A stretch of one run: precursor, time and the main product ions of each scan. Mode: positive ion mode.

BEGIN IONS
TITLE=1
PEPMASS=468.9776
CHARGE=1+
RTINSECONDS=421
169.013 6
174.067 13
175.075 6
176.079 1
186.016 2
300.971 1
324.062 1
326.950 1
342.073 1
468.977 100
END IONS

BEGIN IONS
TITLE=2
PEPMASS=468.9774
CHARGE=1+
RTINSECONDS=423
169.013 6
174.067 12
175.075 5
176.078 1
186.015 2
300.971 1
324.062 1
326.950 1
342.072 1
468.977 100
END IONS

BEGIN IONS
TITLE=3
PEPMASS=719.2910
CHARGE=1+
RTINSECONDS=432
123.081 6
156.102 5
214.160 8
229.181 10
256.206 7
315.131 4
342.279 7
477.346 37
529.378 20
547.389 6
591.377 100
657.289 6
719.286 98
END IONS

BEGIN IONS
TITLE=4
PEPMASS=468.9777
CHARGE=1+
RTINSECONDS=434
169.013 5
174.067 11
175.075 5
176.079 1
186.016 2
300.972 1
324.062 1
326.950 1
342.072 1
468.977 100
END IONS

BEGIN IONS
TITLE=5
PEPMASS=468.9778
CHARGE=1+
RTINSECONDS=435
169.013 5
174.067 12
175.075 5
176.078 1
186.016 2
187.023 1
273.209 1
300.972 1
324.062 1
326.951 1
342.073 1
468.977 100
END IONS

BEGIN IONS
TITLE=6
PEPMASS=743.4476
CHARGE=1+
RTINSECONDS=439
125.876 2
128.907 1
147.992 1
212.167 3
324.004 2
327.784 2
361.135 1
407.749 1
553.293 2
689.410 3
707.426 8
711.421 2
725.436 23
743.446 100
END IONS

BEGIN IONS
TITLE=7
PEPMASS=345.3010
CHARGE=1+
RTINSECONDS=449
226.216 87
239.143 4
240.231 32
241.235 53
242.238 100
267.137 5
271.131 6
285.112 4
285.148 13
285.184 4
299.164 5
313.144 5
327.159 7
327.195 7
END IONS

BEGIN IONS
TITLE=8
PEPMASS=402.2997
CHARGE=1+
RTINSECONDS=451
81.069 1
107.086 1
328.160 1
342.137 1
342.171 2
342.207 2
356.187 1
370.126 2
370.165 3
370.199 1
384.141 1
384.184 2
384.217 2
402.299 100
END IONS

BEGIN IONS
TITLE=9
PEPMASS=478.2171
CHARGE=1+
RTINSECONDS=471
112.112 100
113.115 6
238.216 8
239.219 1
332.294 4
333.297 1
350.304 40
351.307 10
478.215 14
END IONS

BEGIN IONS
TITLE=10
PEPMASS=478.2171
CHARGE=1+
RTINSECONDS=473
112.111 100
194.190 1
238.215 8
332.294 4
350.304 48
478.213 18
END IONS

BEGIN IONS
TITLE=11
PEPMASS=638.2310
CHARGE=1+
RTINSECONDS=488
86.096 4
104.106 40
105.110 2
124.999 2
184.073 100
185.076 5
258.109 2
492.307 5
493.311 2
510.361 12
511.363 4
END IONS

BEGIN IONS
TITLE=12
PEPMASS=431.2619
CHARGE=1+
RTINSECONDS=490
109.100 1
125.095 2
133.100 1
145.100 1
172.132 1
217.121 1
219.101 1
325.176 1
353.172 2
371.185 2
387.215 1
399.177 2
413.233 2
431.257 100
END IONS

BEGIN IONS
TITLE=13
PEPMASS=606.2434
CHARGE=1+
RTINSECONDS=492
137.096 2
147.081 1
147.117 1
228.176 2
229.182 15
256.205 9
352.301 3
434.338 4
478.330 34
562.259 2
570.347 2
573.397 1
574.398 3
606.240 100
END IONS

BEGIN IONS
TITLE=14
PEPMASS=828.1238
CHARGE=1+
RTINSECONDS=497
190.106 2
346.184 7
373.207 4
386.216 4
412.233 2
466.278 12
536.320 100
536.390 3
537.325 2
538.336 34
572.297 6
664.230 4
666.236 2
700.205 3
END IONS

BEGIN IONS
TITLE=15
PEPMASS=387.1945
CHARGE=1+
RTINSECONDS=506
83.049 3
101.059 2
175.015 16
227.046 2
231.078 9
275.067 12
331.130 100
332.133 5
END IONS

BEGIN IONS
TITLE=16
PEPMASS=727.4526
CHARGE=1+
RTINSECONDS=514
184.072 3
387.261 4
405.274 10
406.277 3
530.339 2
531.350 2
659.403 5
677.413 29
678.418 15
695.424 100
695.592 4
696.427 47
710.434 2
727.455 34
END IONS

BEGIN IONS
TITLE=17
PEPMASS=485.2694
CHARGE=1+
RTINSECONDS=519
95.085 1
109.100 1
110.095 2
139.015 22
177.030 2
195.041 2
201.034 5
211.206 3
213.052 8
229.215 1
285.241 100
286.245 6
405.239 4
485.264 22
END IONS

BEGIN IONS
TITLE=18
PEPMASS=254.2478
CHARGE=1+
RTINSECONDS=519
148.031 1
158.015 1
172.031 1
176.079 1
182.015 4
184.074 1
196.031 1
206.015 1
234.010 1
236.113 1
254.247 100
END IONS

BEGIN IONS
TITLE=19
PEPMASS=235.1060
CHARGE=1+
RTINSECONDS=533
111.053 22
151.039 56
152.042 2
235.106 100
END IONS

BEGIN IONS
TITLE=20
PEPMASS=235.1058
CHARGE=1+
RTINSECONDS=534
111.053 19
151.039 46
152.042 2
235.106 100
END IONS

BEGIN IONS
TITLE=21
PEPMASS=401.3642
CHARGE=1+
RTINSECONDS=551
85.025 29
85.030 38
85.034 5
86.028 6
86.034 7
99.041 4
240.238 4
282.278 100
296.294 21
297.297 40
298.300 95
342.271 23
369.171 4
383.257 8
END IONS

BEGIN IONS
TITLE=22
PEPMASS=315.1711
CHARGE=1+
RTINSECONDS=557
114.961 4
115.967 2
116.974 2
153.102 4
154.108 48
155.112 4
170.086 90
171.089 7
181.087 2
186.165 4
283.115 1
315.171 100
END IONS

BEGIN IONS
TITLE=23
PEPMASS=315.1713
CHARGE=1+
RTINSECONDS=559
114.961 3
115.967 1
116.973 1
153.102 3
154.108 34
170.085 64
181.087 2
186.165 3
216.156 1
251.058 1
283.114 2
315.171 100
END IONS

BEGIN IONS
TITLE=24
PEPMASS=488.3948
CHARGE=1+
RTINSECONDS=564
313.274 1
488.393 100
END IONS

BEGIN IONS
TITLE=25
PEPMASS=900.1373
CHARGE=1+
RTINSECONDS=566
132.101 8
184.073 6
190.107 7
320.169 6
400.232 10
494.309 8
572.356 100
573.360 7
574.372 91
576.388 10
608.333 11
610.350 7
736.248 11
738.257 8
END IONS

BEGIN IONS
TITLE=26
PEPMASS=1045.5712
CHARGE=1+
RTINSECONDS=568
54.936 4
61.004 4
63.000 4
65.071 4
92.992 4
184.072 7
248.791 4
312.372 4
700.691 4
771.421 9
991.761 4
995.535 18
1013.541 100
1045.562 17
END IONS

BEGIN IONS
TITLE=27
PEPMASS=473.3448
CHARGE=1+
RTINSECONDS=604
455.271 1
473.342 100
END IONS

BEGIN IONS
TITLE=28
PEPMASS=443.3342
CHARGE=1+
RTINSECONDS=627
142.938 1
443.333 100
END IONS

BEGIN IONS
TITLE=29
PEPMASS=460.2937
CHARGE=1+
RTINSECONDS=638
63.957 49
81.948 53
89.059 62
92.000 52
125.017 53
128.996 55
135.153 54
152.919 49
265.747 53
270.192 59
297.034 58
396.302 57
424.319 63
455.998 100
END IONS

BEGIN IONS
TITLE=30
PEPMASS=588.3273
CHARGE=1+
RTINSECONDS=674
71.085 6
86.005 21
102.001 8
114.091 12
198.131 12
198.964 5
214.125 100
217.121 15
227.200 4
319.018 8
335.140 9
389.097 29
405.218 34
459.174 62
END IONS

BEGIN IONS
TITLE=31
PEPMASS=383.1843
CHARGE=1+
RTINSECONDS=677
142.938 17
160.949 1
303.227 1
383.183 100
END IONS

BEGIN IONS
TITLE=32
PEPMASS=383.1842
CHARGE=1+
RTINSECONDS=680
142.938 17
160.949 1
303.227 1
383.183 100
END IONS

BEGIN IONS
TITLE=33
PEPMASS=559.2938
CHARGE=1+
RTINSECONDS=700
439.338 1
559.292 100
END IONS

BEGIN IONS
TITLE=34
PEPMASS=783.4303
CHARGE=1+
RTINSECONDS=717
198.975 2
270.985 9
273.179 11
288.996 2
307.223 1
329.027 5
453.283 2
555.219 100
556.221 4
783.425 55
END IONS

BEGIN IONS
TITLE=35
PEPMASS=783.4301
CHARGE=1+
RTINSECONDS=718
198.974 2
230.993 1
270.986 10
273.179 9
288.994 2
329.028 5
453.280 2
555.220 100
556.224 12
653.821 1
662.407 1
770.569 1
774.491 1
783.428 48
END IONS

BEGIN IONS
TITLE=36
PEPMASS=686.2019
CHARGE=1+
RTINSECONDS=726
91.057 42
167.055 35
225.042 30
239.095 41
240.095 13
241.092 16
299.061 25
355.069 25
356.068 16
357.067 28
359.028 88
360.028 46
361.025 100
431.085 14
END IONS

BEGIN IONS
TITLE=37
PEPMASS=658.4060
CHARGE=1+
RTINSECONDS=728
71.085 5
86.005 15
102.000 7
133.085 5
198.130 11
214.125 100
217.122 7
242.987 18
287.199 6
313.064 12
347.084 5
417.163 13
459.174 13
529.252 26
END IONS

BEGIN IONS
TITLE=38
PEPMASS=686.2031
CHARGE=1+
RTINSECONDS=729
91.057 43
167.055 31
223.064 20
225.043 38
239.094 43
240.094 17
285.010 14
299.061 41
355.069 38
357.066 30
359.028 100
360.027 54
361.025 90
431.087 13
END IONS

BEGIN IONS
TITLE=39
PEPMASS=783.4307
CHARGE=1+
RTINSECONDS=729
230.993 2
270.985 12
273.180 9
274.182 1
288.997 2
307.224 1
329.027 5
453.284 2
555.220 100
556.223 27
557.222 6
783.428 47
END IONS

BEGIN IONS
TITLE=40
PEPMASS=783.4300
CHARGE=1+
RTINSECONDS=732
230.993 1
270.985 12
273.179 10
274.182 2
288.996 2
307.223 1
329.027 5
453.285 1
555.219 100
556.222 27
557.220 6
783.426 48
END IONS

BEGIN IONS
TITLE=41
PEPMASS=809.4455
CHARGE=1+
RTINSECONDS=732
230.994 2
249.004 2
270.985 18
273.179 7
288.993 4
299.195 8
329.026 10
453.281 2
555.219 100
556.223 11
581.234 59
582.239 7
686.842 1
809.441 67
END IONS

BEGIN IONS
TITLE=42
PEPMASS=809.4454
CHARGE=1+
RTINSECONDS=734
230.993 2
270.985 16
273.179 8
288.994 2
299.196 9
329.027 9
498.779 1
543.683 1
555.219 100
556.219 7
581.234 57
582.239 6
650.403 1
809.441 70
END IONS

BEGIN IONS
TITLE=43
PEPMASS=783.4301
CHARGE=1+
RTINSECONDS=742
230.993 2
270.985 10
273.179 10
274.184 1
288.995 2
329.026 5
453.279 1
533.234 1
555.219 100
556.222 22
783.427 47
END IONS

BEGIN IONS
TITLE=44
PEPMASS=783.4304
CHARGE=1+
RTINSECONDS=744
230.993 1
270.985 10
273.179 9
274.183 1
288.995 2
307.225 1
329.026 5
453.282 2
555.219 100
556.222 23
783.426 46
END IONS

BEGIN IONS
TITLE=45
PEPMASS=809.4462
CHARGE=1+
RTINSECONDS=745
186.126 2
270.985 16
273.177 5
288.994 3
299.194 8
329.026 9
453.281 2
548.474 2
553.205 2
555.219 100
556.220 7
581.234 54
582.230 3
809.442 65
END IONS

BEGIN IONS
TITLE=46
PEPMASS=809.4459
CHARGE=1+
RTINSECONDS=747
96.009 2
236.053 2
270.985 13
273.180 6
288.995 4
299.195 10
329.026 11
436.209 2
479.294 2
555.219 100
556.218 2
581.235 55
582.237 2
809.441 84
END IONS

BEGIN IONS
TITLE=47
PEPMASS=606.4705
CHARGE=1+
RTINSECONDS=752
69.035 2
97.901 2
102.036 2
156.004 2
299.251 2
327.808 2
334.235 10
348.250 60
411.844 2
451.918 2
551.277 2
572.805 2
575.252 2
606.472 100
END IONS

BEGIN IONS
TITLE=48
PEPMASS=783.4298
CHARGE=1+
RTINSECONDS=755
198.976 2
227.199 2
230.994 1
270.985 11
273.179 10
288.994 2
307.224 2
329.027 4
453.278 2
555.219 100
556.223 19
783.426 49
END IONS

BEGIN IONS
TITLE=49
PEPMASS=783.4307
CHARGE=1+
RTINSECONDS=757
198.974 2
227.200 1
230.993 1
270.985 10
273.179 9
274.183 1
288.995 1
307.223 1
329.027 5
453.278 1
555.219 100
556.222 19
783.426 46
END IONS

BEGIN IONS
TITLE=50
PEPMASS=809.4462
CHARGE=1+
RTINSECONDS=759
171.872 2
192.051 2
270.985 24
273.177 8
284.133 2
288.995 4
299.195 12
303.886 2
329.025 13
555.219 100
556.225 3
581.234 81
583.433 3
809.441 78
END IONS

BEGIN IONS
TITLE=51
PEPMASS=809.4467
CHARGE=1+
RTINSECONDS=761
56.991 2
197.219 2
230.994 3
270.985 21
273.179 11
299.195 13
329.028 11
516.005 2
555.219 100
556.223 6
581.235 87
582.232 5
761.705 2
809.442 91
END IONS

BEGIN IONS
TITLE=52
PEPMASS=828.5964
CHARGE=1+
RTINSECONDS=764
71.957 2
77.949 1
169.010 2
206.060 2
307.837 2
328.978 2
400.317 13
494.307 6
494.449 2
759.321 2
828.593 100
END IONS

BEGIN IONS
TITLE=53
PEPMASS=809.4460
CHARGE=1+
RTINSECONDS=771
162.177 2
170.949 2
265.816 2
270.985 20
273.180 8
288.995 3
299.194 12
329.027 13
332.141 2
367.389 2
453.282 3
555.219 95
581.234 79
809.442 100
END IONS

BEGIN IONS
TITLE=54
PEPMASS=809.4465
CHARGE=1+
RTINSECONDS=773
230.992 2
270.985 22
273.180 10
288.995 3
299.195 10
329.028 8
479.299 2
534.660 2
555.219 100
556.220 6
581.235 81
582.233 4
668.879 2
809.442 98
END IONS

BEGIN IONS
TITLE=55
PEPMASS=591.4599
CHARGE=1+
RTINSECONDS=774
118.077 2
128.128 2
142.938 8
183.833 3
227.874 2
233.784 2
311.146 15
365.172 5
516.685 2
591.458 100
END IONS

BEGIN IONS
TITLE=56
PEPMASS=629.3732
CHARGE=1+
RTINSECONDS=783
629.371 100
END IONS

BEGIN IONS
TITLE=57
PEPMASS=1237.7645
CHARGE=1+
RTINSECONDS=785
144.866 2
197.187 2
268.763 2
287.351 2
302.357 2
377.401 2
449.504 2
498.860 2
576.565 2
629.370 55
630.374 100
631.377 52
713.331 2
919.395 2
END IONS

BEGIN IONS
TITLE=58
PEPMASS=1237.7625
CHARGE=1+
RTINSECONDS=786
68.102 2
118.043 1
162.092 2
226.736 2
301.961 2
374.689 2
537.275 3
629.371 55
630.374 100
631.377 53
675.420 2
691.763 2
714.751 2
1083.446 2
END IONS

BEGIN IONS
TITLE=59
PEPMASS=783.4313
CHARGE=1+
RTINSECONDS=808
81.870 2
115.863 2
198.973 6
201.036 2
270.983 7
273.180 12
329.026 5
367.239 2
403.695 2
485.220 2
555.219 100
557.412 5
607.394 2
783.426 43
END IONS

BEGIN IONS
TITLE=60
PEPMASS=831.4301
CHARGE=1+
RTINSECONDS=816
198.973 3
230.994 2
270.984 18
273.180 8
288.995 3
321.179 12
323.039 3
329.028 12
501.282 3
555.219 100
556.220 6
603.219 64
604.217 4
831.426 78
END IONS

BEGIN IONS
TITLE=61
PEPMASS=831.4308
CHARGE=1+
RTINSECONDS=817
198.972 2
230.992 2
270.985 20
273.179 11
288.994 3
321.180 10
329.027 10
355.222 2
555.219 100
556.220 9
603.219 62
604.222 7
799.074 1
831.427 74
END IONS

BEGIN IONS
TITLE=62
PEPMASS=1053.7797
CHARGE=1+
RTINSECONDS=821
52.030 4
67.016 5
72.036 5
119.090 5
124.829 5
208.757 5
283.261 6
334.126 5
711.768 5
723.035 5
764.764 8
911.638 5
1053.776 100
END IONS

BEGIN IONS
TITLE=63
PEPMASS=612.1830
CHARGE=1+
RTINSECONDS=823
91.057 39
167.055 26
239.095 50
240.095 17
241.092 22
285.009 20
287.008 17
299.061 34
300.062 18
301.059 32
355.069 60
356.070 37
357.067 100
420.992 16
END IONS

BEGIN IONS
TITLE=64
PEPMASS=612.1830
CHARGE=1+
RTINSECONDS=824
91.057 41
167.055 29
239.094 53
240.095 16
241.091 25
285.009 21
287.008 17
299.061 36
300.061 16
301.059 31
355.069 60
356.069 37
357.067 100
420.993 19
END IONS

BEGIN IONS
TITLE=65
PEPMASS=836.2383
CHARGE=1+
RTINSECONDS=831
91.057 34
167.055 69
239.094 83
240.096 43
241.091 56
299.061 85
300.061 67
301.058 96
355.070 56
356.070 59
357.067 100
358.067 43
359.027 33
361.024 57
END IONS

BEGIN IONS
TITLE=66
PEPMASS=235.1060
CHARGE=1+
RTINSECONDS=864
111.053 17
113.964 2
131.973 3
147.117 2
151.039 48
161.096 2
175.076 3
175.111 4
179.107 3
189.127 3
211.929 2
217.086 3
217.121 4
235.107 100
END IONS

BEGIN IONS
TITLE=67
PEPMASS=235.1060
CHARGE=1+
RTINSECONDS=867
111.053 17
131.975 3
147.117 2
151.038 46
175.075 4
175.112 4
179.107 2
189.091 2
189.128 2
193.123 2
207.102 2
217.086 3
217.122 4
235.107 100
END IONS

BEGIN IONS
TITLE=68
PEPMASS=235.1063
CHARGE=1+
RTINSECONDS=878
111.053 18
119.086 2
151.039 44
161.095 2
175.075 3
175.112 3
179.106 3
189.091 2
189.127 2
203.069 2
211.927 2
217.085 3
217.123 3
235.106 100
END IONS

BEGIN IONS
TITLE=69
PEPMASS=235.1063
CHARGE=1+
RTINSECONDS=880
111.053 18
151.039 45
161.096 2
175.075 3
175.111 3
179.107 2
189.089 2
189.126 3
193.085 2
193.121 2
211.927 3
217.084 2
217.121 4
235.105 100
END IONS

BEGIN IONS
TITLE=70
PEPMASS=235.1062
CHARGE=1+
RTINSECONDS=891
111.053 16
151.039 46
171.117 1
175.076 3
175.111 4
179.106 5
189.091 2
189.127 4
193.123 2
207.101 1
211.927 2
217.087 2
217.120 3
235.107 100
END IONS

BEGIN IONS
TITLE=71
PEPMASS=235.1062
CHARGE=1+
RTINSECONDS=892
111.053 18
151.039 51
151.075 2
161.095 2
175.075 4
175.111 3
179.070 2
179.107 2
189.091 2
189.127 2
207.101 3
217.085 3
217.122 5
235.105 100
END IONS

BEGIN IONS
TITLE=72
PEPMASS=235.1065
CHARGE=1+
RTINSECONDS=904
111.053 16
151.039 45
161.096 2
175.075 3
175.112 3
179.107 3
189.091 2
189.127 3
193.121 2
207.101 2
217.085 3
217.122 4
217.158 1
235.105 100
END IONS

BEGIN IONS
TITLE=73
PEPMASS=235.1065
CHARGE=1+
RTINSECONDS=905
111.053 16
151.039 49
151.075 2
175.075 3
175.111 3
175.148 2
179.106 3
189.090 4
189.127 3
193.122 3
217.085 3
217.120 5
217.158 2
235.105 100
END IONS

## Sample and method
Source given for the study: environmental samples
Acquired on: LTQ Orbitrap Elite
Material: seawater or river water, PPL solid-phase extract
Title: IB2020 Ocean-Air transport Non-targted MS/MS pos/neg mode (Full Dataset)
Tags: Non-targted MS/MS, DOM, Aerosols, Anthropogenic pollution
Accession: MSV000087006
